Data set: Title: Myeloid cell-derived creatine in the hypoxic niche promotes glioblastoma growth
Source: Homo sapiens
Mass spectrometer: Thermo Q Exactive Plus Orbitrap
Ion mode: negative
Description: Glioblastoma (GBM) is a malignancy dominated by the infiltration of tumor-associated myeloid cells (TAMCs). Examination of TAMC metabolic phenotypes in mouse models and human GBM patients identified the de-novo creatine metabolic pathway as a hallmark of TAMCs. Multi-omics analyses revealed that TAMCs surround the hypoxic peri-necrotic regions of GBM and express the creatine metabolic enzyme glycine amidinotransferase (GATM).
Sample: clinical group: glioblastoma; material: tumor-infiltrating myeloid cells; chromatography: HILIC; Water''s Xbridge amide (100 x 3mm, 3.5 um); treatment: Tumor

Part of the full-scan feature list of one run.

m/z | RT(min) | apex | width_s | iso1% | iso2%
211.134 | 2.97 | 1.2e5 | 5 | - | -
119.172 | 3.00 | 1.3e5 | 15 | - | -
119.050 | 3.00 | 6.5e4 | 26 | - | -
86.025 | 3.00 | 4.8e4 | 43 | - | -
122.000 | 3.00 | 4.1e4 | 13 | - | -
291.124 | 3.02 | 7.2e4 | 9 | - | -
267.091 | 3.02 | 5.2e4 | 38 | - | -
377.211 | 3.06 | 1.2e5 | 6 | - | -
241.031 | 3.06 | 1.2e5 | 8 | - | -
143.071 | 3.06 | 6.9e4 | 15 | - | -
215.015 | 3.06 | 6.2e4 | 13 | - | -
122.025 | 3.06 | 5.9e4 | 21 | - | -
99.008 | 3.06 | 3.5e4 | 8 | - | -
239.129 | 3.09 | 1.0e5 | 11 | - | -
141.019 | 3.09 | 9.0e4 | 30 | - | -
267.233 | 3.09 | 8.7e4 | 8 | - | -
193.087 | 3.09 | 7.6e4 | 9 | - | -
109.004 | 3.09 | 6.9e4 | 11 | - | -
118.988 | 3.09 | 3.9e4 | 40 | - | -
84.009 | 3.12 | 8.8e4 | 13 | - | -
433.229 | 3.12 | 8.6e4 | 8 | - | -
149.061 | 3.12 | 7.8e4 | 6 | - | -
101.061 | 3.12 | 5.5e4 | 46 | - | -
213.015 | 3.12 | 3.9e4 | 11 | - | -
135.045 | 3.15 | 1.5e5 | 13 | - | -
96.970 | 3.15 | 1.0e5 | 9 | - | -
119.081 | 3.15 | 4.0e4 | 34 | - | -
165.041 | 3.19 | 8.7e4 | 9 | - | -
104.035 | 3.19 | 3.0e4 | 9 | - | -
194.956 | 3.19 | 2.6e4 | 129 | - | -
126.056 | 3.19 | 2.3e4 | 7 | - | -
144.046 | 3.22 | 7.4e4 | 9 | - | -
286.951 | 3.25 | 1.5e5 | 10 | - | -
112.953 | 3.25 | 1.2e5 | 8 | - | -
113.018 | 3.25 | 1.0e5 | 10 | - | -
112.980 | 3.25 | 8.9e4 | 6 | - | -
151.040 | 3.25 | 6.0e4 | 15 | - | -
319.047 | 3.25 | 5.9e4 | 17 | - | -
197.963 | 3.25 | 5.5e4 | 8 | - | -
92.025 | 3.25 | 4.1e4 | 46 | - | -
208.973 | 3.28 | 9.6e4 | 11 | - | -
170.944 | 3.28 | 5.6e4 | 11 | - | -
198.002 | 3.28 | 3.1e4 | 11 | - | -
159.086 | 3.28 | 2.7e4 | 50 | - | -
236.992 | 3.28 | 2.4e4 | 15 | - | -
136.040 | 3.28 | 2.0e4 | 23 | - | -
299.259 | 3.31 | 1.5e5 | 10 | 20 | -
318.738 | 3.31 | 8.8e4 | 8 | - | -
146.025 | 3.31 | 4.7e4 | 23 | - | -
95.025 | 3.31 | 4.6e4 | 27 | - | -
119.042 | 3.31 | 4.6e4 | 17 | - | -
298.951 | 3.34 | 1.5e5 | 8 | - | -
126.900 | 3.34 | 9.9e4 | 6 | - | -
300.870 | 3.34 | 9.0e4 | 9 | - | -
295.228 | 3.34 | 8.0e4 | 11 | - | -
188.905 | 3.34 | 6.8e4 | 7 | - | -
126.943 | 3.34 | 5.0e4 | 9 | - | -
136.991 | 3.37 | 6.9e4 | 36 | - | -
118.899 | 3.37 | 6.6e4 | 7 | - | -
109.041 | 3.37 | 4.6e4 | 57 | - | -
325.185 | 3.37 | 3.1e4 | 44 | - | -
126.901 | 3.41 | 8.5e4 | 7 | - | -
196.843 | 3.41 | 3.7e4 | 8 | - | -
224.803 | 3.41 | 3.1e4 | 13 | - | -
502.157 | 3.44 | 4.5e4 | 11 | - | -
128.072 | 3.44 | 3.8e4 | 27 | - | -
312.823 | 3.44 | 1.9e4 | 17 | - | -
171.139 | 3.47 | 1.4e5 | 12 | - | -
852.620 | 3.47 | 7.8e4 | 12 | - | -
477.177 | 3.47 | 6.1e4 | 6 | - | -
113.024 | 3.47 | 4.6e4 | 21 | - | -
198.976 | 3.47 | 2.0e4 | 12 | - | -
271.228 | 3.50 | 1.2e5 | 13 | - | -
197.049 | 3.50 | 9.2e4 | 18 | - | -
375.249 | 3.50 | 8.0e4 | 17 | - | -
437.241 | 3.50 | 7.2e4 | 19 | - | -
185.001 | 3.50 | 7.0e4 | 8 | - | -
172.958 | 3.50 | 6.7e4 | 36 | - | -
420.251 | 3.50 | 5.9e4 | 6 | - | -
215.165 | 3.50 | 5.8e4 | 8 | - | -
171.066 | 3.50 | 4.9e4 | 33 | - | -
159.992 | 3.50 | 3.6e4 | 25 | - | -
123.056 | 3.50 | 3.3e4 | 38 | - | -
220.996 | 3.50 | 3.0e4 | 19 | - | -
174.004 | 3.50 | 3.0e4 | 23 | - | -
227.165 | 3.50 | 2.7e4 | 14 | - | -
87.045 | 3.50 | 2.7e4 | 67 | - | -
132.954 | 3.53 | 1.0e5 | 38 | - | -
311.223 | 3.53 | 7.9e4 | 8 | - | -
115.004 | 3.53 | 7.0e4 | 10 | - | -
120.057 | 3.53 | 3.1e4 | 14 | - | -
60.030 | 3.53 | 2.5e4 | 83 | - | -
239.060 | 3.53 | 2.4e4 | 12 | - | -
157.087 | 3.57 | 4.6e4 | 21 | - | -
152.986 | 3.57 | 4.2e4 | 8 | - | -
222.044 | 3.57 | 4.1e4 | 12 | - | -
232.979 | 3.57 | 3.1e4 | 21 | - | -
140.972 | 3.57 | 2.0e4 | 37 | - | -
242.007 | 3.60 | 8.5e4 | 6 | - | -
119.042 | 3.60 | 4.5e4 | 27 | - | -
74.033 | 3.60 | 2.4e4 | 44 | - | -
100.040 | 3.60 | 1.8e4 | 29 | - | -
159.066 | 3.63 | 1.1e5 | 8 | - | -
301.052 | 3.63 | 6.8e4 | 16 | - | -
277.007 | 3.63 | 5.3e4 | 16 | - | -
252.979 | 3.63 | 4.0e4 | 31 | - | -
279.004 | 3.63 | 3.8e4 | 21 | - | -
229.145 | 3.63 | 2.0e4 | 21 | - | -
196.995 | 3.66 | 1.2e5 | 8 | - | -
155.071 | 3.66 | 1.2e5 | 10 | - | -
119.071 | 3.66 | 8.1e4 | 18 | - | -
119.001 | 3.66 | 8.0e4 | 46 | - | -
199.061 | 3.66 | 7.5e4 | 10 | - | -
115.076 | 3.66 | 6.0e4 | 10 | - | -
122.025 | 3.66 | 5.6e4 | 27 | - | -
156.984 | 3.66 | 5.1e4 | 39 | - | -
213.150 | 3.66 | 5.0e4 | 8 | - | -
215.129 | 3.66 | 4.2e4 | 12 | - | -
165.067 | 3.66 | 2.5e4 | 50 | - | -
242.176 | 3.66 | 2.4e4 | 17 | - | -
203.129 | 3.70 | 1.2e5 | 6 | - | -
286.912 | 3.70 | 7.3e4 | 19 | - | -
243.027 | 3.70 | 6.6e4 | 27 | - | -
315.255 | 3.70 | 6.5e4 | 10 | - | -
179.056 | 3.70 | 5.8e4 | 219 | - | -
209.934 | 3.70 | 4.8e4 | 33 | - | -
199.134 | 3.70 | 4.7e4 | 25 | - | -
181.054 | 3.70 | 3.7e4 | 13 | - | -
151.015 | 3.70 | 3.7e4 | 114 | - | -
99.008 | 3.70 | 3.6e4 | 8 | - | -
216.946 | 3.70 | 2.5e4 | 13 | - | -
94.030 | 3.70 | 2.5e4 | 77 | - | -
223.082 | 3.70 | 1.9e4 | 19 | - | -
175.001 | 3.73 | 1.5e5 | 31 | - | -
834.533 | 3.73 | 8.1e4 | 6 | - | -
352.946 | 3.73 | 2.9e4 | 46 | - | -
127.040 | 3.73 | 2.3e4 | 44 | - | -
158.939 | 3.76 | 9.9e4 | 23 | - | -
84.952 | 3.76 | 6.4e4 | 10 | - | -
129.039 | 3.76 | 5.2e4 | 110 | - | -
256.966 | 3.76 | 2.2e4 | 15 | - | -
135.971 | 3.79 | 5.1e4 | 15 | - | -
100.961 | 3.79 | 4.1e4 | 25 | - | -
288.909 | 3.79 | 4.1e4 | 13 | - | -
208.986 | 3.79 | 4.1e4 | 10 | - | -
250.982 | 3.82 | 1.0e5 | 33 | - | -
191.056 | 3.82 | 8.7e4 | 89 | - | -
213.015 | 3.82 | 6.4e4 | 27 | - | -
120.020 | 3.82 | 2.0e4 | 15 | - | -
119.020 | 3.85 | 4.1e4 | 89 | - | -
99.020 | 3.85 | 3.5e4 | 35 | - | -
336.971 | 3.85 | 3.1e4 | 55 | - | -
168.836 | 3.85 | 2.9e4 | 42 | - | -
357.156 | 3.85 | 2.6e4 | 17 | - | -
104.035 | 3.85 | 2.6e4 | 33 | - | -
328.959 | 3.85 | 1.9e4 | 11 | - | -
118.041 | 3.85 | 1.8e4 | 17 | - | -
284.940 | 3.89 | 1.1e5 | 6 | - | -
159.103 | 3.89 | 9.5e4 | 15 | - | -
122.000 | 3.89 | 4.7e4 | 46 | - | -
266.079 | 3.89 | 4.0e4 | 23 | - | -
201.113 | 3.89 | 3.4e4 | 23 | - | -
173.082 | 3.89 | 3.2e4 | 13 | - | -
129.092 | 3.89 | 2.7e4 | 17 | - | -
60.020 | 3.92 | 6.8e4 | 15 | - | -
185.118 | 3.92 | 6.3e4 | 8 | - | -
157.051 | 3.92 | 3.4e4 | 46 | - | -
157.062 | 3.92 | 2.7e4 | 29 | - | -
343.286 | 3.92 | 2.1e4 | 10 | - | -
119.172 | 3.95 | 9.6e4 | 10 | - | -
154.037 | 3.95 | 9.1e4 | 11 | - | -
171.103 | 3.95 | 8.1e4 | 56 | - | -
149.061 | 3.95 | 6.7e4 | 9 | - | -
178.978 | 3.95 | 2.5e4 | 23 | - | -
257.114 | 3.95 | 2.2e4 | 14 | - | -
113.027 | 3.95 | 2.1e4 | 19 | - | -
163.077 | 3.98 | 8.4e4 | 10 | - | -
202.026 | 3.98 | 6.8e4 | 27 | - | -
84.029 | 3.98 | 2.5e4 | 58 | - | -
123.989 | 3.98 | 2.4e4 | 13 | - | -
172.830 | 3.98 | 2.1e4 | 23 | - | -
242.176 | 4.01 | 8.2e4 | 15 | - | -
170.833 | 4.01 | 4.7e4 | 29 | - | -
91.031 | 4.01 | 3.6e4 | 15 | - | -
167.837 | 4.01 | 3.4e4 | 25 | - | -
220.996 | 4.01 | 2.6e4 | 17 | - | -
164.938 | 4.01 | 1.9e4 | 12 | - | -
125.043 | 4.01 | 1.8e4 | 29 | - | -
398.032 | 4.01 | 1.7e4 | 15 | - | -
136.892 | 4.04 | 1.6e5 | 13 | 11 | -
135.921 | 4.04 | 1.2e5 | 19 | - | -
159.965 | 4.04 | 1.2e5 | 13 | - | -
130.992 | 4.04 | 1.1e5 | 10 | - | -
143.992 | 4.04 | 1.0e5 | 21 | - | -
148.044 | 4.04 | 4.8e4 | 86 | - | -
119.050 | 4.04 | 4.2e4 | 48 | - | -
118.989 | 4.04 | 3.8e4 | 85 | - | -
157.976 | 4.04 | 3.4e4 | 18 | - | -
136.040 | 4.04 | 2.9e4 | 23 | - | -
148.970 | 4.04 | 2.5e4 | 15 | - | -
219.978 | 4.04 | 2.3e4 | 10 | - | -
193.009 | 4.04 | 1.5e4 | 35 | - | -
200.023 | 4.08 | 8.1e4 | 19 | - | -
124.984 | 4.08 | 7.5e4 | 12 | - | -
109.004 | 4.08 | 6.0e4 | 129 | - | -
135.895 | 4.08 | 5.9e4 | 12 | - | -
63.993 | 4.08 | 4.0e4 | 17 | - | -
141.011 | 4.08 | 3.7e4 | 48 | - | -
206.975 | 4.08 | 2.4e4 | 12 | - | -
120.020 | 4.08 | 2.2e4 | 22 | - | -
235.954 | 4.11 | 1.3e5 | 23 | - | -
121.944 | 4.11 | 5.4e4 | 31 | - | -
268.050 | 4.11 | 3.9e4 | 15 | - | -
87.020 | 4.11 | 3.0e4 | 18 | - | -
151.051 | 4.11 | 2.8e4 | 91 | - | -
145.087 | 4.11 | 2.8e4 | 23 | - | -
132.900 | 4.11 | 2.4e4 | 12 | - | -
99.008 | 4.14 | 2.4e4 | 25 | - | -
169.834 | 4.14 | 2.2e4 | 27 | - | -
120.057 | 4.14 | 1.7e4 | 17 | - | -
138.056 | 4.17 | 1.6e4 | 14 | - | -
137.918 | 4.21 | 3.5e4 | 21 | - | -
141.023 | 4.21 | 3.4e4 | 17 | - | -
146.082 | 4.21 | 2.8e4 | 29 | - | -
141.062 | 4.21 | 1.9e4 | 62 | - | -
113.027 | 4.24 | 2.2e4 | 17 | - | -
118.041 | 4.24 | 2.1e4 | 45 | - | -
133.992 | 4.27 | 1.5e5 | 23 | - | -
163.966 | 4.27 | 4.0e4 | 114 | - | -
119.082 | 4.27 | 3.7e4 | 37 | - | -
118.030 | 4.27 | 2.3e4 | 54 | - | -
119.081 | 4.31 | 3.8e4 | 83 | - | -
232.979 | 4.31 | 2.3e4 | 33 | - | -
327.115 | 4.34 | 2.3e4 | 10 | - | -
256.966 | 4.34 | 2.3e4 | 15 | - | -
145.070 | 4.34 | 1.6e4 | 23 | - | -
122.025 | 4.37 | 4.2e4 | 17 | - | -
266.079 | 4.37 | 3.2e4 | 14 | - | -
183.066 | 4.40 | 7.3e4 | 27 | - | -
119.042 | 4.40 | 5.5e4 | 97 | - | -
118.990 | 4.40 | 3.8e4 | 21 | - | -
169.959 | 4.40 | 2.3e4 | 19 | - | -
165.023 | 4.40 | 1.9e4 | 12 | - | -
196.994 | 4.40 | 1.9e4 | 25 | - | -
130.042 | 4.40 | 1.9e4 | 47 | - | -
336.971 | 4.43 | 4.6e4 | 21 | - | -
220.996 | 4.43 | 2.1e4 | 18 | - | -
287.912 | 4.43 | 2.0e4 | 27 | - | -
268.901 | 4.43 | 1.9e4 | 27 | - | -
140.972 | 4.43 | 1.6e4 | 29 | - | -
92.026 | 4.47 | 5.0e4 | 141 | - | -
82.954 | 4.47 | 1.7e4 | 14 | - | -
116.929 | 4.50 | 9.9e4 | 41 | - | -
97.041 | 4.50 | 6.1e4 | 219 | - | -
119.050 | 4.50 | 3.5e4 | 31 | - | -
315.255 | 4.50 | 2.1e4 | 21 | - | -
257.114 | 4.50 | 2.0e4 | 23 | - | -
118.023 | 4.50 | 2.0e4 | 23 | - | -
211.010 | 4.50 | 1.5e4 | 19 | - | -
288.909 | 4.53 | 4.2e4 | 66 | - | -
92.012 | 4.53 | 3.2e4 | 45 | - | -
136.040 | 4.53 | 2.7e4 | 39 | - | -
136.999 | 4.53 | 2.3e4 | 25 | - | -
320.997 | 4.53 | 2.1e4 | 43 | - | -
118.897 | 4.56 | 7.8e4 | 17 | - | -
141.023 | 4.56 | 4.0e4 | 10 | - | -
328.901 | 4.56 | 2.8e4 | 60 | - | -
112.896 | 4.56 | 2.6e4 | 41 | - | -
100.040 | 4.56 | 1.9e4 | 12 | - | -
335.052 | 4.60 | 2.0e4 | 19 | - | -
143.035 | 4.63 | 8.4e4 | 14 | - | -
252.979 | 4.63 | 4.8e4 | 58 | - | -
278.001 | 4.63 | 3.5e4 | 39 | - | -
312.927 | 4.63 | 2.4e4 | 33 | - | -
120.057 | 4.63 | 2.2e4 | 25 | - | -
286.912 | 4.66 | 8.6e4 | 89 | - | -
122.025 | 4.66 | 5.9e4 | 10 | - | -
327.115 | 4.66 | 2.6e4 | 14 | - | -
198.976 | 4.66 | 2.2e4 | 41 | - | -
250.982 | 4.69 | 1.1e5 | 111 | - | -
119.000 | 4.69 | 1.0e5 | 15 | - | -
118.899 | 4.69 | 6.0e4 | 10 | - | -
325.185 | 4.69 | 4.0e4 | 83 | - | -
96.922 | 4.69 | 2.3e4 | 54 | - | -
266.089 | 4.69 | 1.9e4 | 23 | - | -
93.348 | 4.69 | 1.6e4 | 41 | - | -
196.025 | 4.73 | 8.6e4 | 89 | - | -
96.009 | 4.73 | 4.6e4 | 73 | - | -
136.892 | 4.73 | 2.5e4 | 37 | - | -
223.082 | 4.73 | 2.4e4 | 35 | - | -
60.005 | 4.73 | 2.1e4 | 104 | - | -
129.092 | 4.73 | 1.8e4 | 25 | - | -
169.834 | 4.73 | 1.7e4 | 14 | - | -
118.918 | 4.76 | 2.8e4 | 77 | - | -
194.906 | 4.76 | 2.4e4 | 50 | - | -
120.041 | 4.76 | 2.2e4 | 13 | - | -
60.030 | 4.76 | 2.0e4 | 39 | - | -
93.009 | 4.76 | 1.4e4 | 29 | - | -
163.040 | 4.76 | 1.4e4 | 12 | - | -
119.069 | 4.79 | 9.0e4 | 12 | - | -
85.030 | 4.79 | 6.3e4 | 31 | - | -
230.923 | 4.79 | 3.2e4 | 89 | - | -
89.996 | 4.79 | 2.3e4 | 91 | - | -
120.017 | 4.79 | 1.6e4 | 12 | - | -
213.015 | 4.82 | 7.3e4 | 107 | - | -
72.009 | 4.82 | 4.9e4 | 44 | - | -
86.000 | 4.82 | 2.6e4 | 126 | - | -
159.066 | 4.82 | 2.5e4 | 14 | - | -
257.975 | 4.82 | 2.2e4 | 23 | - | -
232.925 | 4.82 | 2.1e4 | 41 | - | -
74.033 | 4.82 | 1.9e4 | 78 | - | -
100.004 | 4.86 | 6.1e4 | 25 | - | -
157.006 | 4.86 | 4.8e4 | 50 | - | -
119.044 | 4.86 | 3.6e4 | 97 | - | -
87.045 | 4.86 | 2.9e4 | 134 | - | -
236.953 | 4.86 | 2.8e4 | 47 | - | -
391.978 | 4.89 | 4.2e4 | 49 | - | -
141.023 | 4.89 | 4.2e4 | 19 | - | -
352.946 | 4.89 | 3.6e4 | 66 | - | -
145.087 | 4.89 | 3.3e4 | 56 | - | -
166.023 | 4.89 | 3.0e4 | 52 | - | -
315.255 | 4.89 | 2.9e4 | 107 | - | -
192.967 | 4.89 | 2.3e4 | 23 | - | -
130.042 | 4.89 | 2.1e4 | 41 | - | -
178.978 | 4.89 | 2.0e4 | 42 | - | -
106.041 | 4.92 | 4.3e4 | 135 | - | -
72.993 | 4.92 | 3.7e4 | 39 | - | -
171.066 | 4.92 | 3.3e4 | 39 | - | -
135.020 | 4.92 | 2.2e4 | 15 | - | -
122.033 | 4.95 | 6.9e4 | 40 | - | -
210.983 | 4.95 | 2.3e4 | 29 | - | -
140.035 | 4.95 | 2.2e4 | 76 | - | -
256.966 | 4.95 | 1.8e4 | 8 | - | -
241.030 | 4.98 | 1.0e5 | 54 | - | -
398.032 | 4.98 | 3.8e4 | 40 | - | -
222.044 | 4.98 | 2.9e4 | 64 | - | -
159.965 | 4.98 | 2.7e4 | 21 | - | -
145.051 | 5.01 | 8.6e4 | 17 | - | -
119.172 | 5.01 | 8.4e4 | 25 | - | -
134.036 | 5.01 | 1.8e4 | 15 | - | -
116.929 | 5.05 | 8.6e4 | 81 | - | -
122.025 | 5.05 | 3.9e4 | 21 | - | -
123.902 | 5.05 | 3.7e4 | 33 | - | -
184.832 | 5.05 | 2.6e4 | 33 | - | -
131.071 | 5.08 | 8.1e4 | 39 | - | -
196.994 | 5.08 | 2.4e4 | 27 | - | -
91.030 | 5.11 | 5.7e4 | 158 | - | -
254.882 | 5.11 | 5.1e4 | 13 | - | -
142.917 | 5.11 | 4.3e4 | 15 | - | -
278.001 | 5.11 | 2.9e4 | 15 | - | -
197.093 | 5.11 | 2.3e4 | 10 | - | -
165.023 | 5.11 | 2.2e4 | 25 | - | -
138.875 | 5.11 | 1.7e4 | 12 | - | -
417.026 | 5.14 | 6.5e4 | 113 | - | -
239.067 | 5.14 | 3.9e4 | 113 | - | -
127.040 | 5.14 | 3.5e4 | 45 | - | -
214.949 | 5.14 | 2.9e4 | 66 | - | -
178.815 | 5.14 | 2.3e4 | 17 | - | -
176.905 | 5.14 | 2.1e4 | 15 | - | -
112.896 | 5.14 | 2.1e4 | 17 | - | -
303.048 | 5.14 | 2.1e4 | 18 | - | -
157.087 | 5.17 | 5.9e4 | 62 | - | -
252.884 | 5.17 | 4.9e4 | 17 | 56 | -
140.919 | 5.17 | 4.5e4 | 15 | - | -
216.954 | 5.17 | 4.4e4 | 15 | - | -
266.079 | 5.17 | 3.8e4 | 68 | - | -
156.986 | 5.17 | 3.1e4 | 12 | - | -
174.907 | 5.17 | 2.8e4 | 12 | - | -
402.007 | 5.17 | 2.4e4 | 37 | - | -
194.989 | 5.17 | 2.4e4 | 27 | - | -
218.952 | 5.21 | 4.9e4 | 17 | - | -
141.022 | 5.21 | 4.0e4 | 23 | - | -
157.051 | 5.21 | 3.4e4 | 60 | - | -
418.018 | 5.21 | 3.1e4 | 105 | - | -
146.082 | 5.21 | 2.8e4 | 37 | - | -
190.970 | 5.21 | 2.7e4 | 74 | - | -
219.007 | 5.21 | 2.7e4 | 39 | - | -
171.078 | 5.21 | 1.9e4 | 31 | - | -
215.015 | 5.24 | 4.8e4 | 107 | - | -
297.153 | 5.24 | 2.1e4 | 37 | - | -
60.030 | 5.24 | 1.8e4 | 23 | - | -
113.049 | 5.24 | 1.8e4 | 14 | - | -
166.023 | 5.27 | 2.7e4 | 19 | - | -
198.976 | 5.27 | 2.0e4 | 25 | - | -
93.348 | 5.27 | 2.0e4 | 8 | - | -
155.046 | 5.27 | 1.5e4 | 10 | - | -
156.998 | 5.31 | 1.4e5 | 123 | - | -
154.037 | 5.31 | 8.0e4 | 74 | - | -
60.020 | 5.31 | 7.4e4 | 16 | - | -
60.005 | 5.31 | 2.1e4 | 25 | - | -
119.000 | 5.34 | 9.3e4 | 41 | - | -
277.007 | 5.34 | 2.8e4 | 60 | - | -
157.061 | 5.34 | 2.2e4 | 29 | - | -
141.022 | 5.37 | 4.2e4 | 31 | - | -
335.052 | 5.37 | 3.7e4 | 23 | - | -
243.027 | 5.37 | 3.4e4 | 41 | - | -
191.108 | 5.37 | 3.4e4 | 142 | - | -
269.248 | 5.37 | 3.4e4 | 35 | - | -
223.082 | 5.37 | 2.1e4 | 15 | - | -
281.151 | 5.37 | 1.7e4 | 16 | - | -
